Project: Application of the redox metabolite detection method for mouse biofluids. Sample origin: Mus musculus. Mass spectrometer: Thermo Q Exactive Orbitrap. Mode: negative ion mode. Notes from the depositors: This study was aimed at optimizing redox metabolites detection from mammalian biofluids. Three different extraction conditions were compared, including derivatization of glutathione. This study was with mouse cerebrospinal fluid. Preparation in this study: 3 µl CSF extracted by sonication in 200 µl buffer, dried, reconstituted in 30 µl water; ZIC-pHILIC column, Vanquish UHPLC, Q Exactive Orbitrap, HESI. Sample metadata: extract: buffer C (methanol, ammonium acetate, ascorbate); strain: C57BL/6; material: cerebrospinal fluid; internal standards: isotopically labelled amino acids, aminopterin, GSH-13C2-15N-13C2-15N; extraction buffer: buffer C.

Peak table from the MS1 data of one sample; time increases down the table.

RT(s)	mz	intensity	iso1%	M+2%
390	272.972	1.7e5	-	-
390	106.981	1.2e5	-	-
390	125.991	9.5e4	-	-
390	146.973	6.2e4	-	-
390	116.983	3.9e4	-	-
390	122.976	3.0e4	-	-
390	420.953	2.6e4	-	-
390	325.004	2.1e4	-	-
390	187.025	2.0e4	-	-
390	553.009	1.9e4	-	-
391	71.014	1.9e5	-	-
391	327.047	1.2e5	14	-
391	315.003	1.0e5	-	-
391	124.004	1.0e5	-	-
391	335.029	7.3e4	-	-
391	277.000	6.9e4	-	-
391	79.957	5.6e4	-	-
391	319.014	4.4e4	-	-
391	144.958	4.2e4	-	-
391	298.057	4.1e4	-	-
391	247.046	3.6e4	-	-
391	130.999	3.5e4	-	-
391	169.098	2.9e4	-	-
391	131.071	2.6e4	-	-
391	319.023	2.5e4	-	-
391	289.057	2.4e4	-	-
391	208.046	2.2e4	-	-
391	107.036	2.1e4	-	-
391	246.989	2.0e4	-	-
391	176.028	2.0e4	-	-
391	123.045	1.9e4	-	-
393	96.977	1.2e5	-	-
393	189.041	9.4e4	-	-
393	150.067	8.8e4	-	-
393	152.083	8.1e4	-	-
393	189.052	6.1e4	-	-
393	320.990	4.1e4	-	-
393	154.999	2.9e4	-	-
393	141.019	2.9e4	-	-
393	112.004	2.6e4	-	-
394	164.065	5.0e4	-	-
394	112.040	3.5e4	-	-
394	230.067	2.5e4	-	-
394	326.063	2.4e4	-	-
396	413.084	1.0e5	-	-
396	353.037	8.6e4	17	-
396	143.035	3.2e4	-	-
396	192.973	2.7e4	-	-
396	154.947	2.6e4	-	-
396	224.068	2.5e4	-	-
396	116.934	2.2e4	-	-
396	196.011	2.0e4	-	-
396	223.071	2.0e4	-	-
397	256.046	6.7e4	5	-
397	155.071	2.8e4	-	-
397	222.098	2.7e4	-	-
397	262.153	2.2e4	-	-
397	170.082	2.2e4	-	-
397	163.077	2.1e4	-	-
399	103.999	3.8e4	-	-
399	348.979	3.5e4	-	-
399	149.010	3.4e4	-	-
399	361.022	3.4e4	-	-
399	163.113	3.2e4	-	-
399	413.095	2.8e4	-	-
399	166.044	2.6e4	-	-
399	123.008	2.1e4	-	-
399	366.990	2.1e4	-	-
399	409.001	2.1e4	-	-
400	93.018	4.0e4	-	-
400	199.098	2.8e4	-	-
400	242.078	2.7e4	-	-
400	217.035	2.5e4	-	-
400	187.061	2.2e4	-	-
400	213.143	2.1e4	-	-
400	309.280	2.0e4	-	-
401	299.089	1.9e4	-	-
402	165.067	1.4e5	-	-
402	134.047	3.2e4	-	-
402	359.110	2.2e4	-	-
402	371.975	2.1e4	-	-
402	249.171	2.0e4	-	-
403	243.062	1.6e5	-	-
403	372.971	7.8e4	-	-
403	155.046	3.3e4	-	-
403	309.174	2.6e4	-	-
403	221.182	2.6e4	-	-
403	130.931	2.2e4	-	-
403	384.106	2.2e4	-	-
403	277.144	2.1e4	-	-
405	361.039	4.5e4	-	-
405	86.033	3.2e4	-	-
405	93.019	3.1e4	-	-
405	261.006	3.0e4	-	-
405	195.041	2.8e4	-	-
405	111.045	2.7e4	-	-
405	414.087	2.1e4	-	-
405	202.036	1.9e4	-	-
406	191.027	8.8e4	-	-
406	129.023	7.9e4	-	-
